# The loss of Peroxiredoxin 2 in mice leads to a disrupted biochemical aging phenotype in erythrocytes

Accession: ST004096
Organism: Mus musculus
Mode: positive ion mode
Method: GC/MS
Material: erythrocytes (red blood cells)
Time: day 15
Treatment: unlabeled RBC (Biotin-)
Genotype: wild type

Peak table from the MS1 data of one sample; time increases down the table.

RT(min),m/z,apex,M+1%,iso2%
9.56,155.2,2.7e5,-,-
9.56,211.2,2.4e5,-,-
9.56,72.0,2.1e5,-,-
9.56,133.1,2.0e5,-,-
9.56,139.2,1.6e5,-,-
9.56,218.1,1.4e5,22,-
9.56,100.0,1.2e5,-,-
9.56,113.1,1.2e5,-,-
9.56,230.3,1.0e5,-,-
9.56,225.1,9.8e4,-,-
9.56,132.2,9.3e4,-,-
9.56,316.2,9.1e4,-,-
9.56,216.9,8.3e4,-,-
9.56,193.2,8.1e4,-,-
9.56,114.1,7.6e4,-,-
9.56,200.4,7.6e4,-,-
9.56,329.2,7.3e4,-,-
9.56,144.9,7.2e4,-,-
9.56,224.3,7.0e4,-,-
9.56,213.3,6.8e4,-,-
9.56,210.2,6.6e4,-,-
9.56,345.2,6.0e4,-,-
9.57,71.0,9.1e4,-,-
9.57,209.2,9.5e4,-,-
9.62,148.5,8.2e4,-,-
9.64,133.0,7.7e4,16,-
9.66,281.1,1.0e5,-,-
9.67,146.4,9.2e4,-,-
9.70,156.1,6.4e4,-,-
9.71,114.5,1.5e5,-,-
9.71,285.6,1.1e5,-,-
9.71,140.1,9.4e4,-,-
9.71,125.2,6.7e4,-,-
9.71,107.1,6.2e4,-,-
9.72,89.0,2.7e5,-,-
9.72,70.1,2.7e5,-,-
9.72,159.1,2.1e5,-,-
9.72,68.2,2.1e5,-,-
9.72,85.1,1.9e5,-,-
9.72,99.2,1.9e5,-,-
